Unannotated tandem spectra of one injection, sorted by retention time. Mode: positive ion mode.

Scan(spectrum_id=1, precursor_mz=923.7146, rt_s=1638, mass_to_charge=[853.725, 854.729, 923.714], rel_int=[16, 11, 100])

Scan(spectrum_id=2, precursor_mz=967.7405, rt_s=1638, mass_to_charge=[967.742], rel_int=[100])

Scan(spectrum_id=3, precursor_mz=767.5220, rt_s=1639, mass_to_charge=[236.150, 283.264, 309.279, 765.644, 767.521], rel_int=[1, 3, 2, 2, 100])

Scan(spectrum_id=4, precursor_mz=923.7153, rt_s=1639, mass_to_charge=[853.726, 854.731, 855.727, 923.716], rel_int=[13, 8, 3, 100])

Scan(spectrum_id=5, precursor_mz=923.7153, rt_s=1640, mass_to_charge=[853.726, 854.729, 923.715], rel_int=[11, 6, 100])

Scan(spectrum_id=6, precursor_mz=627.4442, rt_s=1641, mass_to_charge=[70.065, 115.087, 625.549, 627.444], rel_int=[7, 9, 6, 100])

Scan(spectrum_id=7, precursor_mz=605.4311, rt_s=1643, mass_to_charge=[90.977, 158.965, 226.952, 362.925, 605.431], rel_int=[22, 13, 29, 7, 100])

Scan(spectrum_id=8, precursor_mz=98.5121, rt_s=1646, mass_to_charge=[55.934, 57.935, 59.930, 72.937, 77.999, 78.999, 81.937, 82.997, 87.004, 88.004, 89.002, 90.948, 96.009, 97.010], rel_int=[7, 13, 6, 50, 35, 15, 16, 17, 100, 28, 10, 5, 19, 33])

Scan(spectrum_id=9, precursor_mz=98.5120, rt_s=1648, mass_to_charge=[55.934, 57.935, 68.993, 72.937, 77.999, 78.999, 81.937, 82.996, 86.006, 87.004, 88.004, 89.002, 96.010, 97.009], rel_int=[7, 8, 4, 45, 42, 6, 24, 16, 7, 100, 23, 4, 19, 15])

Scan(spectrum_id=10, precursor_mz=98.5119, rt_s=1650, mass_to_charge=[55.934, 68.993, 72.937, 77.999, 78.999, 81.937, 82.996, 86.006, 87.004, 88.004, 96.009, 97.010], rel_int=[4, 5, 31, 36, 4, 13, 12, 6, 100, 11, 20, 8])

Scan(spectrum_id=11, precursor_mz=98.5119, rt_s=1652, mass_to_charge=[55.934, 68.993, 72.937, 77.998, 78.999, 81.937, 82.996, 86.006, 87.004, 88.004, 89.002, 96.009, 97.010], rel_int=[4, 5, 26, 34, 3, 11, 15, 5, 100, 10, 3, 17, 10])

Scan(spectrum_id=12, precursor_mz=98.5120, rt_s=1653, mass_to_charge=[55.934, 68.993, 72.937, 77.999, 78.999, 81.937, 82.996, 86.006, 87.004, 88.004, 96.009, 97.009], rel_int=[5, 5, 24, 38, 4, 12, 20, 4, 100, 10, 16, 5])

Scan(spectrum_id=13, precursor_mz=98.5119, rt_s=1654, mass_to_charge=[55.934, 68.993, 72.937, 77.998, 78.999, 81.937, 82.996, 86.006, 87.004, 88.005, 96.009, 97.009], rel_int=[4, 5, 27, 44, 4, 13, 21, 5, 100, 8, 19, 6])

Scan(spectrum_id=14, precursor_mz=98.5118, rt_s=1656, mass_to_charge=[55.934, 68.993, 72.937, 77.999, 78.999, 81.937, 82.996, 86.006, 87.004, 88.004, 96.009, 97.009], rel_int=[4, 5, 25, 42, 5, 15, 15, 4, 100, 7, 18, 5])

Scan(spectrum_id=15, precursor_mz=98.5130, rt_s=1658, mass_to_charge=[55.934, 68.993, 72.937, 77.998, 81.937, 82.996, 86.006, 87.004, 88.004, 96.009, 97.009], rel_int=[3, 5, 28, 32, 12, 14, 4, 100, 4, 21, 6])

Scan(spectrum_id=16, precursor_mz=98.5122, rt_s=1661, mass_to_charge=[55.934, 72.937, 77.999, 81.937, 82.997, 86.006, 87.004, 88.004, 90.947, 96.009, 97.009], rel_int=[8, 47, 30, 15, 12, 4, 100, 5, 3, 22, 3])

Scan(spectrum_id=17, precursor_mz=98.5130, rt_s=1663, mass_to_charge=[55.934, 57.935, 68.993, 72.937, 77.999, 81.937, 82.997, 87.004, 88.005, 96.009], rel_int=[7, 4, 4, 44, 33, 19, 15, 100, 6, 19])

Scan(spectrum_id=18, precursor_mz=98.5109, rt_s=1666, mass_to_charge=[55.934, 68.993, 72.937, 77.999, 81.937, 82.997, 86.006, 87.004, 88.004, 96.010, 97.009], rel_int=[6, 4, 39, 29, 20, 11, 6, 100, 4, 18, 4])

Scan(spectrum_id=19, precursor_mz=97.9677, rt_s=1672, mass_to_charge=[55.934, 68.993, 72.937, 77.999, 81.937, 82.997, 86.006, 87.004, 88.004, 96.010], rel_int=[9, 5, 34, 37, 15, 15, 3, 100, 3, 19])

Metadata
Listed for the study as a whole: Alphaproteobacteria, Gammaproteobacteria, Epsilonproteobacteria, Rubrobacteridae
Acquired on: maXis
Material: bacterial cells
Extract: acetone extract of biomass
Method: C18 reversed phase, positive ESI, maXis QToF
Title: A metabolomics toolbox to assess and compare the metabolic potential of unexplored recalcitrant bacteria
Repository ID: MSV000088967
